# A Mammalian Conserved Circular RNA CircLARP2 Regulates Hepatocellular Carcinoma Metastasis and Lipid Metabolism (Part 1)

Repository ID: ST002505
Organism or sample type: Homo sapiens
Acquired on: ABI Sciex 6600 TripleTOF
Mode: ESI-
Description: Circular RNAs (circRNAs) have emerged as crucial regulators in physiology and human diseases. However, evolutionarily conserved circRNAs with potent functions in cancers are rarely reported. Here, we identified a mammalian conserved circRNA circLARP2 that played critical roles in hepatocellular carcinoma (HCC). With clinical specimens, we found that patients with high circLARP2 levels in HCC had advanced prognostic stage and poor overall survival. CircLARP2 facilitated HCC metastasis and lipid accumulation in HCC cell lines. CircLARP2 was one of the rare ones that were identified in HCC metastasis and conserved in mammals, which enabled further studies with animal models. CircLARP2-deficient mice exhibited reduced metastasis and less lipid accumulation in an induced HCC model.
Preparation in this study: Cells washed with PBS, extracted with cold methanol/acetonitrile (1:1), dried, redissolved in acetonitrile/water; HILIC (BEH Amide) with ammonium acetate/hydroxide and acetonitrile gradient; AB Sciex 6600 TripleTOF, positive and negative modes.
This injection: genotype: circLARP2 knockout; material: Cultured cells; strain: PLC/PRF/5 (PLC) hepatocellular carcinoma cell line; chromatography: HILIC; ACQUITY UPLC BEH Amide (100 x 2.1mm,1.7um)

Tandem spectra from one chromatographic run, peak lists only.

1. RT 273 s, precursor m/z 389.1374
88.038   100 | 218.106   29 |
146.078   15 | 59.014   7 |
146.044   7 | 148.048   7 |
150.043   7 | 240.082   7 |
71.048   4 | 89.022   4 |
139.018   4 | 145.032   4 |
164.062   4 | 166.004   4 |
218.116   4 | 220.103   4 |
240.102   4 | 288.078   4

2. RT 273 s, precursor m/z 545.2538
218.100   100 | 219.112   21 |
88.038   16 | 146.089   9 |
545.252   9 | 217.115   7 |
354.202   7 | 173.094   5 |
180.103   5 | 217.132   5 |
146.070   2 | 147.079   2 |
187.108   2 | 205.998   2 |
318.087   2 | 318.099   2 |
387.136   2

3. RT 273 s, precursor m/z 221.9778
146.080   100 | 71.050   44 |
88.042   30 | 116.074   16 |
46.995   13 | 99.041   9 |
71.015   6 | 129.054   6 |
44.016   3 | 58.024   3 |
72.045   3 | 100.041   3 |
114.056   3 | 116.031   3 |
190.039   3

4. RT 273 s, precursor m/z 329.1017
146.043   100 | 59.016   67 |
74.023   67 | 89.027   67 |
116.034   67 | 160.061   67 |
72.043   33 | 84.017   33 |
90.028   33 | 144.031   33 |
146.073   33 | 147.041   33 |
148.040   33 | 149.048   33 |
269.252   33

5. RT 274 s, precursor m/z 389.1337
148.046   100 | 88.040   75 |
146.085   32 | 218.104   30 |
100.037   13 | 71.015   10 |
146.048   10 | 44.015   7 |
71.048   7 | 89.021   7 |
119.031   7 | 220.111   7 |
240.084   7 | 42.000   3 |
42.003   3 | 46.996   3 |
59.011   3 | 101.019   3 |
102.058   3 | 119.038   3 |
130.084   3 | 138.012   3

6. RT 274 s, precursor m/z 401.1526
160.061   100 | 88.038   74 |
218.106   50 | 116.039   24 |
74.024   18 | 146.083   18 |
148.041   12 | 240.078   12 |
59.017   6 | 74.030   6 |
98.058   6 | 154.047   6 |
180.062   6 | 220.107   6 |
226.158   6 | 401.153   6

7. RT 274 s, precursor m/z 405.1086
88.041   100 | 218.100   85 |
146.080   54 | 146.044   9 |
225.096   9 | 116.039   6 |
148.043   6 | 228.066   6 |
303.022   6 | 71.008   3 |
84.041   3 | 89.037   3 |
146.053   3 | 160.057   3 |
171.081   3 | 217.117   3 |
219.095   3 | 220.107   3 |
303.034   3 | 305.073   3 |
319.057   3

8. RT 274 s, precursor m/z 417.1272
160.066   100 | 88.044   57 |
218.100   53 | 146.087   42 |
116.033   32 | 148.040   32 |
148.050   32 | 199.035   32 |
74.028   21 | 78.960   21 |
125.003   21 | 131.046   11 |
146.036   11 | 249.094   11

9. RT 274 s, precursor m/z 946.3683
218.102   100 | 946.365   22 |
88.044   16 | 146.082   10 |
219.099   2

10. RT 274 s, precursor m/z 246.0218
46.997   100 | 148.052   16 |
71.017   8 | 85.008   8 |
100.041   8 | 148.057   8 |
174.045   8 | 223.066   8 |
224.003   8 | 225.833   8

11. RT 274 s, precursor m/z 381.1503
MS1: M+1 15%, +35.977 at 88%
160.062   100 | 116.036   88 |
74.023   50 | 72.044   9 |
88.040   4 | 98.021   4 |
118.050   3 | 146.085   3 |
161.063   2 | 59.009   1 |
61.986   1 | 71.047   1 |
98.059   1 | 130.081   1 |
146.043   1 | 218.098   1

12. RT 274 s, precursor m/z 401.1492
160.062   100 | 116.033   48 |
74.027   26 | 88.042   15 |
218.106   13 | 146.082   10 |
98.022   8 | 180.065   8 |
72.041   5 | 148.048   5 |
59.011   3 | 130.092   3 |
138.014   3 | 240.065   3 |
301.117   3

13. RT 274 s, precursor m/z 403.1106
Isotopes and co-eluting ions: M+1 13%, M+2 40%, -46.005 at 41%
88.042   100 | 218.102   70 |
146.044   44 | 146.085   27 |
116.034   11 | 148.045   11 |
160.064   11 | 43.017   7 |
71.010   7 | 102.054   7 |
182.051   7 | 319.074   7 |
74.021   4 | 173.086   4 |
181.049   4 | 306.026   4

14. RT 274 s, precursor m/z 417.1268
88.044   100 | 160.061   70 |
218.104   67 | 116.034   40 |
199.035   33 | 74.027   26 |
146.080   20 | 146.046   13 |
148.041   13 | 160.075   13 |
59.013   7 | 61.986   7 |
72.043   7 | 98.027   7 |
124.995   7 | 130.087   7 |
171.000   7 | 182.054   7 |
219.099   7 | 230.043   7 |
286.180   7 | 319.059   7

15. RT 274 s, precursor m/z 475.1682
218.102   100 | 88.040   42 |
146.083   9 | 459.188   4 |
219.103   2 | 475.166   2 |
71.016   1 | 240.080   1 |
377.105   1

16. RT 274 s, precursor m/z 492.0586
218.102   100 | 88.040   17 |
183.950   17 | 146.083   13 |
145.997   9 | 148.038   9 |
219.103   9 | 414.086   9 |
102.989   4 | 137.071   4 |
145.987   4 | 158.054   4 |
204.981   4 | 221.027   4 |
233.990   4 | 238.988   4 |
273.014   4 | 282.985   4 |
298.143   4 | 306.028   4 |
307.081   4 | 321.078   4

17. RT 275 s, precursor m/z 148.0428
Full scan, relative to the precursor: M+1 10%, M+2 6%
46.997   100

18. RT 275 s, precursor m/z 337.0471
46.996   100 | 148.047   80 |
59.010   40 | 146.041   40 |
59.015   20 | 74.033   20 |
100.037   20 | 150.040   20 |
160.050   20 | 160.062   20 |
217.053   20 | 218.098   20 |
243.026   20

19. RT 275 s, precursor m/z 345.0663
116.033   100 | 74.024   59 |
160.055   59 | 98.022   45 |
146.048   45 | 102.052   30 |
61.987   15 | 72.042   15 |
98.029   15 | 98.032   15

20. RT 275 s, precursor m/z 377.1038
88.049   100 | 146.050   100 |
148.040   100 | 126.018   67 |
130.086   67 | 377.105   67 |
82.030   33 | 116.031   33 |
146.084   33 | 158.049   33 |
205.998   33 | 218.096   33

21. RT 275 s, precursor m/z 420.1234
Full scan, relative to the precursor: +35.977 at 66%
199.040   100 | 125.001   21 |
78.960   7 | 153.001   4 |
62.961   1 | 88.039   1 |
114.059   1 | 148.047   1 |
152.987   1 | 163.036   1 |
171.011   1 | 200.038   1 |
201.043   1 | 218.098   1

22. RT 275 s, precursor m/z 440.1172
218.100   100 | 88.040   86 |
219.107   79 | 146.080   16 |
147.089   14 | 199.032   14 |
89.041   14 | 59.014   4 |
71.013   4 | 220.115   3 |
344.149   3 | 71.047   2 |
72.055   2 | 125.001   2 |
157.067   2 | 200.038   2 |
219.072   2

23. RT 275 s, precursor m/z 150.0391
48.994   100 | 46.999   7 |
77.967   7

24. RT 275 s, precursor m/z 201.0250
59.012   100 | 78.961   12 |
80.961   12 | 89.027   6

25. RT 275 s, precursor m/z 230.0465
46.997   100 | 130.087   10 |
148.050   10 | 59.012   7 |
72.005   3 | 96.007   3 |
100.047   3 | 132.095   3 |
148.038   3

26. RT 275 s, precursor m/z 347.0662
116.033   100 | 74.027   87 |
160.062   69 | 148.041   55 |
72.049   41 | 88.041   41 |
146.080   41 | 84.012   27 |
186.052   27 | 216.059   27 |
246.065   27 | 72.042   14 |
85.008   14 | 98.022   14 |
100.036   14 | 101.019   14 |
126.031   14 | 126.905   14 |
144.036   14 | 146.090   14 |
154.049   14 | 156.028   14

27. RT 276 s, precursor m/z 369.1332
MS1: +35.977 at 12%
148.045   100 | 46.996   35 |
59.014   18 | 119.035   17 |
100.038   13 | 101.022   6 |
89.023   4 | 142.051   2 |
83.013   2 | 71.016   1 |
146.048   1 | 147.048   1

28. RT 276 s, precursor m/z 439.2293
218.102   100 | 88.039   44 |
146.082   12 | 219.103   4 |
148.041   3 | 71.013   3

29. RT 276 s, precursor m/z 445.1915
218.104   100 | 88.042   38 |
146.082   15 | 226.082   3 |
71.015   3 | 219.105   3 |
220.107   3 | 217.119   2

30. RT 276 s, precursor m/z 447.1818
218.102   100 | 246.065   93 |
244.098   46 | 346.133   46 |
347.103   46 | 144.038   35 |
226.084   35 | 276.064   35 |
347.132   35 | 88.040   23 |
142.048   23 | 172.077   23 |
186.043   23 | 216.052   23 |
218.083   23 | 286.109   23 |
42.000   12 | 89.022   12 |
100.037   12 | 101.023   12 |
119.034   12 | 130.087   12

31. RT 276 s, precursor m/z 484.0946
148.047   100 | 218.098   75 |
218.110   50 | 246.067   50 |
100.021   25 | 134.037   25 |
145.097   25 | 146.048   25 |
165.072   25 | 195.965   25 |
199.030   25 | 221.975   25 |
226.084   25 | 227.142   25 |
228.083   25 | 240.078   25 |
244.081   25 | 246.054   25 |
265.141   25 | 276.043   25 |
319.007   25 | 323.063   25

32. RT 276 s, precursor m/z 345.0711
160.062   100 | 74.025   65 |
116.033   65 | 102.051   33 |
146.044   33 | 61.984   16 |
72.040   16 | 98.027   16 |
124.006   16 | 218.102   16

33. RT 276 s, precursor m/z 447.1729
199.033   100 | 226.084   72 |
244.098   31 | 346.130   31 |
347.119   31 | 83.015   20 |
144.041   20 | 148.045   20 |
160.060   20 | 216.054   20 |
218.112   20 | 246.058   20 |
429.175   20 | 447.169   20 |
59.013   10 | 88.038   10 |
89.023   10 | 92.923   10 |
100.033   10 | 119.029   10 |
124.998   10 | 142.041   10

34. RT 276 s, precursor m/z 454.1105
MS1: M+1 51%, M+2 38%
229.136   100 | 218.102   22 |
224.100   22 | 255.108   22 |
298.162   22 | 342.152   22 |
89.027   11 | 148.040   11 |
158.051   11 | 180.105   11 |
199.030   11 | 214.092   11 |
217.096   11 | 227.072   11 |
319.062   11 | 332.121   11 |
346.122   11 | 447.160   11

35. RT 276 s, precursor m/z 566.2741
566.275   100 | 207.999   28 |
301.127   28 | 395.053   28 |
484.074   28 | 549.229   28 |
148.046   14 | 180.107   14 |
195.079   14 | 205.992   14 |
224.100   14 | 229.130   14 |
342.136   14 | 379.083   14 |
468.113   14 | 484.090   14 |
524.242   14

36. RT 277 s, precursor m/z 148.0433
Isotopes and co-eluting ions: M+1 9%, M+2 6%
46.997   100

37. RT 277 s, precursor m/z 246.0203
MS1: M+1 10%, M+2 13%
46.995   100 | 148.038   15 |
100.042   6 | 143.950   6 |
42.001   3 | 74.027   3 |
85.010   3 | 130.087   3

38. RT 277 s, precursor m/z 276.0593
88.045   100 | 146.080   52 |
71.016   30 | 89.021   22 |
186.046   22 | 114.025   15 |
46.993   7 | 71.053   7 |
100.041   7 | 138.020   7 |
148.038   7 | 186.029   7 |
218.095   7

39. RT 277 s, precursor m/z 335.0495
46.996   100 | 148.045   92 |
100.041   12 | 160.060   7 |
74.024   5 | 114.021   5 |
146.048   5 | 164.073   5 |
72.044   2 | 96.005   2 |
98.020   2 | 112.985   2 |
116.027   2 | 147.043   2

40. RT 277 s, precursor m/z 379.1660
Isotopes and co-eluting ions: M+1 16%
160.060   100 | 116.036   76 |
74.023   31 | 88.037   27 |
218.100   16 | 72.048   11 |
146.083   8 | 98.022   4 |
71.015   2 | 41.998   1 |
56.014   1 | 71.049   1 |
98.058   1 | 117.034   1 |
125.000   1 | 126.012   1 |
126.901   1 | 148.034   1 |
199.022   1 | 219.099   1 |
319.062   1

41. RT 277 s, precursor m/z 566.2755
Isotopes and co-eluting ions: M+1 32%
566.275   100 | 148.050   29 |
205.998   29 | 395.047   29 |
195.079   15 | 207.997   15 |
301.132   15 | 379.072   15 |
468.116   15 | 484.074   15 |
524.255   15 | 549.229   15

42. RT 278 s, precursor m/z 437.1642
218.104   100 | 88.040   65 |
146.085   16 | 144.034   4 |
145.031   2 | 217.115   2 |
71.015   1 | 129.057   1 |
187.104   1 | 216.079   1 |
219.103   1 | 258.118   1

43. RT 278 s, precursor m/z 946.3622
218.104   100 | 88.038   16 |
146.078   16 | 146.089   11 |
184.072   5 | 187.109   5 |
201.093   5 | 217.053   5 |
786.851   5

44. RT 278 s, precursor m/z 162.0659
74.027   100 | 98.023   63 |
70.030   28 | 42.001   19 |
71.048   19 | 76.031   19 |
98.059   19 | 72.042   9

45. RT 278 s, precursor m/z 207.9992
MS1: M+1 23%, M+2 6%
46.995   100 | 48.989   6 |
100.038   6

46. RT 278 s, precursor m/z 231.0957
46.996   100 | 48.001   100 |
88.040   100 | 47.000   50 |
61.988   50 | 71.015   50 |
74.022   50 | 112.039   50 |
126.984   50 | 127.020   50 |
171.143   50

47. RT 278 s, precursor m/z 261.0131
74.023   100 | 61.988   80 |
116.031   60 | 72.044   40 |
98.027   40 | 80.914   20 |
88.038   20 | 89.021   20 |
160.052   20

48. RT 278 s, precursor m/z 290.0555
46.998   100 | 148.040   100 |
59.011   50 | 98.022   50 |
116.034   50 | 160.052   50

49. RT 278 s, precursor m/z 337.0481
148.043   100 | 46.997   82 |
150.038   32 | 59.011   11 |
98.025   11 | 100.038   11 |
154.065   11

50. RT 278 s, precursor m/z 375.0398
59.016   100 | 148.041   67 |
152.994   67 | 154.000   67 |
154.056   67 | 116.033   33 |
116.068   33 | 143.118   33 |
149.043   33 | 149.869   33 |
187.111   33 | 216.991   33 |
226.073   33 | 296.091   33

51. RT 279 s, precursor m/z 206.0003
46.997   100

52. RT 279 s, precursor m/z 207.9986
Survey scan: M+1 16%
46.995   100 | 137.047   7

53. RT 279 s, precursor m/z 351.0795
130.084   100 | 59.016   32 |
142.056   21 | 58.027   11 |
88.044   11 | 89.019   11 |
119.032   11 | 190.038   11

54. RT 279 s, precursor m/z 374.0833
152.997   100 | 78.961   10 |
116.037   5 | 148.041   5 |
160.057   5 | 160.064   5 |
46.995   3 | 74.021   3 |
87.052   3 | 98.025   3 |
111.055   3 | 128.034   3 |
150.981   3 | 169.034   3 |
203.074   3 | 216.997   3 |
218.093   3

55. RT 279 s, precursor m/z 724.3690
694.345   100 | 724.369   15 |
152.997   12 | 537.278   12 |
706.338   12 | 526.258   8 |
695.331   8 | 695.357   8 |
707.361   8 | 203.072   4 |
218.089   4 | 298.143   4 |
298.160   4 | 319.064   4 |
538.249   4 | 538.288   4 |
706.308   4

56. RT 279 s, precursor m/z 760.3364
724.350   100 | 694.349   60 |
725.356   12 | 725.390   12 |
319.069   8 | 556.295   8 |
695.331   8 | 706.371   8 |
526.248   4 | 538.262   4 |
566.262   4 | 673.445   4 |
673.478   4 | 694.290   4 |
706.334   4

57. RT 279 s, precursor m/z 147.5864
46.997   100 | 46.855   1

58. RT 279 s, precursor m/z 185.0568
89.026   100

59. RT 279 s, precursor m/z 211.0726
42.001   100 | 59.014   50 |
78.956   50 | 115.013   50

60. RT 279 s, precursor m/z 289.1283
152.091   100 | 89.023   50 |
125.072   50 | 130.090   50 |
153.062   50 | 199.069   50

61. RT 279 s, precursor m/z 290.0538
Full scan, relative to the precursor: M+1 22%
46.997   100 | 128.033   100 |
148.048   100 | 119.028   50 |
153.995   50

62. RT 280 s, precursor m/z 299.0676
59.013   100 | 89.026   67 |
128.033   67 | 130.084   67 |
46.994   33 | 48.991   33 |
148.036   33 | 173.005   33 |
201.017   33 | 217.005   33

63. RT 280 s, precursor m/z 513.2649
513.262   100 | 271.132   25 |
511.640   13
